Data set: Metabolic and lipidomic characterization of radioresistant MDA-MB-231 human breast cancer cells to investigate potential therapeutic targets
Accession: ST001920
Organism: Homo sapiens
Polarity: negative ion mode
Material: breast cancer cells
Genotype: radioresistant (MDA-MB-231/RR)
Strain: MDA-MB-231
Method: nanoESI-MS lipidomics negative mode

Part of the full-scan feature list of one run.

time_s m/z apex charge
57 759.5 5.5e3 -
57 550.2 4.6e3 -
57 579.1 3.5e3 -
57 557.3 3.4e3 -
57 838.6 3.2e3 -
57 744.6 3.1e3 -
57 1058.6 3.0e3 -
57 636.0 2.9e3 -
57 846.5 2.9e3 -
57 606.5 4.0e3 -
57 888.6 3.7e3 -
57 634.3 3.2e3 -
57 1039.2 3.0e3 -
58 606.8 6.2e3 -
58 576.1 5.8e3 -
58 790.4 4.5e3 -
58 597.6 4.5e3 -
58 1065.7 4.0e3 -
58 617.9 3.7e3 -
58 1086.5 3.1e3 -
58 718.6 6.7e3 -
58 566.5 6.6e3 -
58 559.2 6.5e3 -
58 590.4 5.5e3 -
58 600.1 4.8e3 -
58 835.5 4.2e3 -
58 1040.1 4.1e3 -
58 805.9 3.4e3 -
58 888.7 3.3e3 1
58 511.1 4.8e3 -
58 580.5 4.7e3 -
58 588.3 4.1e3 -
58 579.7 3.8e3 -
58 865.4 3.1e3 1
58 864.6 2.9e3 -
58 693.6 2.9e3 -
58 558.8 7.0e3 -
58 748.6 5.4e3 -
58 599.7 4.9e3 -
58 642.0 4.7e3 -
58 630.9 4.2e3 -
58 1060.3 3.0e3 -
58 747.3 5.0e3 -
58 810.3 4.4e3 -
58 596.9 4.2e3 -
58 750.5 3.7e3 -
58 836.5 3.7e3 -
58 775.6 3.7e3 -
58 833.6 3.6e3 -
58 631.2 3.6e3 -
58 1062.6 3.3e3 -
58 1059.8 2.8e3 -
58 666.2 6.4e3 -
58 642.1 3.9e3 -
58 578.6 3.1e3 -
58 508.5 3.1e3 -
58 611.5 6.3e3 -
58 719.6 4.3e3 -
58 1066.2 3.8e3 -
58 766.5 3.8e3 -
58 757.4 3.5e3 -
58 553.0 2.9e3 -
59 568.4 5.2e3 -
59 630.2 4.2e3 -
59 552.1 4.1e3 -
59 641.1 3.3e3 -
59 624.3 2.9e3 -
59 792.4 2.8e3 -
59 887.6 6.3e3 -
59 761.7 5.5e3 -
59 1068.3 3.5e3 1
59 746.6 3.2e3 -
59 642.4 3.0e3 -
59 610.3 7.0e3 -
59 535.5 6.9e3 -
59 807.2 5.9e3 -
59 835.6 4.2e3 -
59 1060.4 3.1e3 -
59 805.1 2.9e3 -
59 766.8 2.9e3 -
59 556.2 2.8e3 -
59 1087.8 3.1e3 -
59 557.1 4.7e3 -
59 1063.4 3.1e3 -
59 783.1 2.9e3 -
59 1086.8 2.8e3 -
59 589.6 3.2e3 -
59 1061.0 2.8e3 -
59 598.3 3.7e3 -
59 568.1 6.5e3 -
59 609.0 6.4e3 -
59 863.6 4.4e3 -
59 551.2 4.2e3 -
59 1067.8 3.4e3 -
59 764.4 2.8e3 -
60 789.1 6.0e3 -
60 818.5 5.5e3 1
60 614.3 4.3e3 -
60 624.1 4.0e3 1
60 628.2 3.6e3 -
60 1039.5 3.4e3 -
60 1070.8 3.2e3 -
60 510.6 2.9e3 -
60 861.8 2.8e3 -
60 761.2 6.0e3 -
60 577.7 5.8e3 -
60 538.0 5.0e3 -
60 819.0 3.0e3 -
60 635.0 2.8e3 -
60 808.5 6.7e3 -
60 750.6 4.6e3 -
60 557.9 3.9e3 -
60 811.2 3.9e3 -
60 1041.5 3.6e3 -
60 591.0 3.5e3 -
60 744.6 2.9e3 -
60 758.0 5.5e3 -
60 790.4 5.2e3 -
60 550.4 3.6e3 -
60 592.9 3.6e3 -
60 560.3 3.4e3 -
60 816.4 3.2e3 -
60 612.6 6.0e3 -
60 719.5 4.7e3 1
60 844.3 3.2e3 -
60 1061.7 3.2e3 1
60 600.9 3.0e3 -
60 746.5 2.8e3 -
60 538.6 3.5e3 -
60 606.0 3.2e3 -
60 1038.5 2.8e3 -
60 582.1 5.8e3 -
60 640.0 4.1e3 -
60 586.4 6.9e3 -
60 614.1 5.6e3 -
61 748.5 5.4e3 -
61 759.1 4.3e3 -
61 567.5 4.2e3 -
61 783.6 3.6e3 -
61 831.2 3.0e3 -
61 510.1 2.9e3 -
61 560.1 4.9e3 -
61 776.5 4.2e3 -
61 595.5 5.1e3 -
61 579.1 4.3e3 -
61 809.2 4.2e3 -
61 819.8 3.3e3 -
61 575.6 3.2e3 -
61 601.8 2.8e3 -
61 580.1 6.8e3 1
61 758.1 4.1e3 -
61 1060.2 2.8e3 -
61 764.6 2.8e3 -
61 1087.4 2.8e3 1
61 818.3 4.9e3 -
61 633.3 4.1e3 -
61 589.0 3.9e3 -
61 667.3 3.5e3 -
61 508.4 2.9e3 -
61 1069.4 2.8e3 -
61 633.1 4.9e3 -
61 511.0 4.6e3 -
61 508.8 4.3e3 -
61 534.0 3.5e3 -
61 1064.5 3.4e3 -
61 775.5 3.4e3 -
61 1040.5 3.2e3 -
61 609.0 6.5e3 -
61 535.8 5.8e3 -
61 597.4 4.6e3 -
61 836.6 3.8e3 -
61 805.7 3.6e3 -
61 1042.7 3.2e3 1
61 618.1 3.7e3 -
61 784.4 3.4e3 -
61 589.4 3.1e3 -
62 592.2 6.9e3 -
62 614.4 5.7e3 -
62 606.2 4.4e3 -
62 567.8 4.4e3 -
62 844.5 4.2e3 1
62 1064.6 3.6e3 -
62 552.4 3.1e3 -
62 561.1 7.1e3 -
62 616.4 6.9e3 1
62 587.9 5.6e3 -
62 576.0 4.9e3 -
62 617.1 4.3e3 -
62 1066.3 4.1e3 -
62 615.1 4.0e3 -
62 774.3 3.6e3 -
62 641.2 3.0e3 -
62 579.6 3.9e3 -
62 776.6 3.6e3 -
62 749.7 3.6e3 -
62 865.6 3.0e3 -
62 807.0 6.3e3 -
62 559.8 4.2e3 -
62 578.7 4.0e3 -
62 557.4 3.9e3 -
